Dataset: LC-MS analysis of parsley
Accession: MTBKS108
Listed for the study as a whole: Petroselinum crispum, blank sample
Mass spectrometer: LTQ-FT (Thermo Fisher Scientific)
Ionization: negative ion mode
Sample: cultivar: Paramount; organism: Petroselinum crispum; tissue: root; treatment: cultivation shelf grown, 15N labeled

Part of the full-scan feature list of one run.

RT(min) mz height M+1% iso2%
52.28 877.3041 1.2e5 40 8
52.28 563.1405 8.7e4 28 -
52.44 791.2035 1.5e5 36 8
52.56 609.1459 1.1e5 26 -
52.69 725.2442 1.1e5 36 8
52.80 695.2336 1.1e5 37 8
53.17 695.2337 9.9e4 32 9
53.25 583.1663 3.6e5 26 3
53.25 539.1769 7.4e4 26 3
53.33 743.2605 3.1e5 30 5
53.33 837.2612 9.1e4 49 13
53.49 875.2885 8.6e4 38 -
53.74 803.2040 7.5e4 43 9
53.88 1117.5407 2.6e6 71 20
53.88 1163.5461 1.6e6 55 19
53.88 1118.0450 9.3e5 197 -
53.88 1120.5539 1.1e5 20 3
54.00 805.2199 1.6e5 37 10
54.12 743.2186 9.8e4 37 8
54.29 649.2706 7.9e4 26 5
54.87 667.2024 8.2e4 32 7
55.00 567.2292 1.3e5 26 4
55.17 743.2606 1.1e5 30 6
55.29 745.2339 1.2e5 35 7
55.63 919.3025 9.7e4 45 10
55.93 829.2183 8.0e4 36 10
56.10 801.2748 8.7e4 38 7
56.18 1087.5335 2.9e5 56 19
56.18 1133.5382 1.3e5 60 18
56.51 557.1296 2.0e5 25 3
56.67 801.2737 6.0e5 34 5
56.67 800.2779 1.1e5 - -
56.75 955.4893 4.9e5 50 13
56.75 1001.4951 1.1e5 47 16
56.79 771.2500 1.0e5 39 -
57.03 831.2338 8.5e4 44 11
57.29 727.2655 7.4e4 35 7
57.70 801.2737 1.6e6 34 4
57.70 800.2771 2.6e5 - -
58.15 741.2446 2.7e5 33 -
58.40 857.2502 7.8e4 42 11
58.52 743.2554 3.9e5 30 5
58.64 801.2739 2.4e5 34 6
59.26 769.3011 9.6e5 31 5
59.26 768.3052 1.1e5 - -
59.51 583.2241 1.2e5 26 -
59.94 785.2794 7.4e4 36 8
60.20 801.2746 7.2e4 39 5
60.32 435.2152 1.5e5 22 3
60.32 583.2241 1.0e5 26 -
60.40 639.2632 9.5e4 27 5
60.48 569.2448 1.3e5 24 4
60.70 1033.3054 1.1e5 48 12
61.04 801.2745 6.9e4 35 5
61.55 729.2809 1.5e5 31 7
61.68 639.2497 3.7e5 27 3
61.68 453.2387 2.4e5 20 2
61.76 785.2793 7.0e4 34 6
62.03 801.2755 3.5e5 33 6
62.19 1419.5947 4.0e5 124 -
62.23 567.2293 1.5e7 27 3
62.23 1135.4666 1.2e7 62 24
62.23 1134.4725 1.8e6 - -
62.23 566.2326 1.2e6 - -
62.23 1135.9725 3.5e5 34 5
62.23 1133.4780 1.3e5 - -
62.23 1419.0956 1.3e5 - -
62.23 1134.9745 1.3e5 - -
62.23 843.1053 6.9e4 - -
62.26 309.0677 5.3e5 9 4
62.26 1135.4256 4.1e5 18 8
62.26 1135.3972 7.7e4 46 19
62.37 785.2813 1.2e5 35 8
63.15 785.2787 2.6e5 32 5
63.27 509.2108 1.4e5 23 4
63.56 727.2607 7.6e4 33 9
63.74 567.2290 1.8e5 26 4
64.38 785.2790 1.5e5 34 5
64.38 597.2397 7.2e4 27 4
64.71 379.1715 8.9e4 19 5
64.71 759.3502 8.8e4 38 8
64.75 955.4882 1.1e6 47 10
64.75 1335.6728 9.0e4 71 33
64.75 955.9922 8.2e4 23 -
64.79 1001.4936 2.0e6 51 14
65.17 569.2448 9.4e4 24 4
65.26 597.2396 9.7e4 25 4
66.16 753.3065 4.3e5 32 5
66.20 859.2809 1.1e5 45 13
67.45 635.2909 9.8e5 28 4
67.45 634.2949 7.1e4 - -
67.66 565.2135 1.6e5 27 3
67.92 577.2183 1.6e5 29 4
68.17 925.4795 1.5e5 49 14
68.25 625.2069 3.9e5 32 6
68.25 671.2126 1.4e5 32 7
68.89 551.2346 8.0e4 26 5
69.23 623.2549 1.9e5 26 4
69.45 553.2501 1.1e5 24 4
69.49 713.2863 8.2e4 32 7
